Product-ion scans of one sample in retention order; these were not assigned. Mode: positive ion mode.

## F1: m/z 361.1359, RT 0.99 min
53.018 <11> / 57.012 <7> / 61.006 <8> / 69.010 <10> / 85.004 <14> / 127.027 <26> / 154.038 <100> / 179.027 <8> / 181.048 <47> / 182.050 <11>.

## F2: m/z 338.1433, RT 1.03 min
55.011 <39> / 94.026 <31> / 119.020 <38> / 120.030 <100> / 121.035 <55> / 122.041 <34> / 149.051 <30> / 162.058 <23> / 164.073 <62> / 165.073 <27>.

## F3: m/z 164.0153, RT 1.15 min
50.007 <23> / 51.017 <100> / 56.975 <18> / 65.031 <81> / 66.015 <20> / 68.971 <26> / 74.009 <21> / 75.014 <21> / 76.011 <21> / 95.025 <33>.

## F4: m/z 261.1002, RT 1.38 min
63.025 <17> / 89.041 <69> / 113.042 <54> / 114.047 <31> / 115.057 <100> / 116.061 <23> / 140.053 <96> / 141.059 <19> / 166.056 <16> / 205.082 <22>.

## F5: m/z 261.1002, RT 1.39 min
77.038 <18> / 88.016 <14> / 89.036 <32> / 91.053 <16> / 113.035 <27> / 114.035 <21> / 115.053 <61> / 140.045 <100> / 205.072 <15> / 206.074 <14>.

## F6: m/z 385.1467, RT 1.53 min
77.037 <50> / 103.053 <48> / 115.053 <100> / 116.052 <40> / 144.041 <33> / 172.011 <38> / 192.074 <45> / 194.097 <31> / 266.075 <53> / 295.106 <34>.

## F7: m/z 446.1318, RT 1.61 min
65.038 <32> / 77.037 <100> / 92.048 <39> / 102.032 <38> / 130.027 <32> / 132.043 <33> / 146.024 <28> / 190.063 <25> / 219.088 <25> / 245.068 <30>.

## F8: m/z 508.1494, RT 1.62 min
255.086 <10> / 284.090 <10> / 310.094 <22> / 359.115 <12> / 370.132 <14> / 386.126 <100> / 387.129 <34> / 412.102 <40> / 413.108 <14> / 430.117 <17>.

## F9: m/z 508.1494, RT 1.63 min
255.086 <16> / 271.086 <14> / 310.095 <27> / 370.129 <13> / 386.125 <100> / 387.128 <32> / 396.103 <13> / 412.101 <62> / 413.111 <22> / 430.114 <22>.

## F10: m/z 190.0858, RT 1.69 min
51.032 <100> / 63.035 <10> / 65.048 <6> / 75.036 <18> / 77.053 <85> / 78.056 <12> / 89.052 <9> / 102.063 <13> / 103.071 <13> / 130.087 <7>.

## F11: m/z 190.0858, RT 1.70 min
51.032 <57> / 52.037 <13> / 53.047 <10> / 65.050 <8> / 75.035 <25> / 76.044 <10> / 77.053 <100> / 91.072 <10> / 101.060 <13> / 103.073 <10>.

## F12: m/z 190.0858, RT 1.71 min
51.032 <100> / 52.036 <7> / 65.051 <7> / 75.036 <14> / 76.046 <12> / 77.053 <86> / 86.026 <6> / 89.057 <8> / 93.072 <8> / 115.074 <9>.

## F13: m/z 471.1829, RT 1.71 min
77.051 <100> / 81.085 <59> / 167.102 <32> / 220.146 <30> / 283.177 <30> / 302.171 <27> / 319.189 <5> / 333.184 <58>.

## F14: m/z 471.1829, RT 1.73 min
69.033 <100> / 106.066 <23> / 110.011 <28> / 129.039 <18> / 130.029 <17> / 152.055 <22> / 156.051 <23> / 171.071 <17> / 184.116 <58> / 416.170 <58>.

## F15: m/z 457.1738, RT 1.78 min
57.031 <28> / 65.038 <37> / 91.053 <100> / 92.055 <27> / 105.068 <33> / 119.048 <98> / 120.045 <32> / 128.056 <20> / 133.062 <31> / 146.022 <24>.

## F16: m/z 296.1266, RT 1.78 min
77.038 <100> / 78.045 <13> / 79.053 <16> / 91.054 <47> / 103.054 <23> / 115.053 <16> / 128.051 <12> / 130.062 <37> / 165.070 <11> / 206.094 <12>.

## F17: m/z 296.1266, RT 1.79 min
51.022 <12> / 65.038 <18> / 77.037 <100> / 91.053 <33> / 103.053 <34> / 105.071 <12> / 128.058 <11> / 130.063 <16> / 178.074 <16> / 210.220 <11>.

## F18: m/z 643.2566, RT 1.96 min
69.033 <19> / 70.035 <22> / 127.034 <17> / 128.038 <14> / 136.075 <16> / 171.037 <15> / 177.046 <14> / 195.057 <100> / 219.099 <35> / 281.097 <87>.

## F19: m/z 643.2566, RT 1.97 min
57.033 <27> / 105.031 <23> / 195.060 <100> / 196.074 <17> / 208.107 <21> / 213.069 <21> / 281.099 <66> / 299.103 <34> / 362.166 <18> / 415.144 <16>.

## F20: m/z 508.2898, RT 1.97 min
55.049 <12> / 57.029 <13> / 57.066 <46> / 67.048 <12> / 71.042 <23> / 79.048 <32> / 106.056 <40> / 107.040 <42> / 134.049 <100> / 135.048 <13>.

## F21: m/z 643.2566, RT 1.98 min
195.049 <100> / 213.053 <30> / 258.096 <20> / 267.097 <12> / 269.084 <12> / 281.077 <51> / 322.085 <12> / 373.079 <17> / 388.067 <26> / 472.258 <11>.

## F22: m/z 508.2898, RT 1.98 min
57.063 <49> / 71.042 <10> / 79.044 <17> / 91.042 <12> / 106.052 <32> / 107.037 <36> / 116.037 <15> / 119.037 <8> / 133.037 <9> / 134.045 <100>.

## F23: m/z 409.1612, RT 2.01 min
65.030 <73> / 71.000 <91> / 91.045 <54> / 92.046 <32> / 121.044 <50> / 140.030 <100> / 167.049 <44> / 209.058 <34> / 219.061 <36> / 329.057 <48>.

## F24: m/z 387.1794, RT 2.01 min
51.017 <4> / 77.030 <56> / 79.045 <39> / 80.047 <5> / 91.044 <8> / 93.060 <7> / 103.042 <27> / 104.045 <4> / 105.058 <100> / 106.061 <11>.

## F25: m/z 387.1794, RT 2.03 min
51.016 <4> / 53.031 <3> / 77.030 <31> / 79.045 <41> / 91.045 <8> / 103.042 <18> / 105.058 <100> / 106.060 <11> / 318.093 <3>.

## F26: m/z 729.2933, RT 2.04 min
69.025 <9> / 87.036 <8> / 127.029 <9> / 195.044 <100> / 196.049 <9> / 281.071 <71> / 282.076 <9> / 299.078 <15> / 367.100 <15> / 368.100 <11>.

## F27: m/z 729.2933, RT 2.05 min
87.058 <8> / 147.042 <10> / 195.097 <100> / 196.099 <34> / 213.110 <13> / 281.148 <97> / 282.150 <16> / 299.166 <9> / 367.194 <23> / 453.244 <9>.

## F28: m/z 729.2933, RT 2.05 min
109.041 <10> / 110.049 <13> / 139.109 <14> / 195.094 <100> / 196.096 <15> / 213.107 <25> / 281.147 <86> / 282.151 <17> / 299.160 <12> / 367.198 <13>.

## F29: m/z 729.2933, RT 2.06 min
195.097 <83> / 196.094 <27> / 213.117 <21> / 214.116 <12> / 228.145 <8> / 281.148 <100> / 299.165 <12> / 369.198 <8> / 424.185 <8> / 512.082 <9>.

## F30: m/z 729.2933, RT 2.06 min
127.057 <9> / 195.095 <100> / 196.096 <16> / 197.104 <12> / 213.108 <15> / 257.110 <13> / 281.146 <96> / 299.152 <18> / 299.168 <18> / 367.198 <27>.

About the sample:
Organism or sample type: Antarctic bacteria
MS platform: Agilent QTOF
Study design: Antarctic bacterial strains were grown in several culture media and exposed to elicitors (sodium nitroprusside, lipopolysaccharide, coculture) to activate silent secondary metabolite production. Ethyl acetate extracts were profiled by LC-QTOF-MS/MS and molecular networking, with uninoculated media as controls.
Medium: M2
Project: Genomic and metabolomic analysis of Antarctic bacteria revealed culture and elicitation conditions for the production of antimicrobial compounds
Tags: Metabolome, Antarctic, Bacteria
Repository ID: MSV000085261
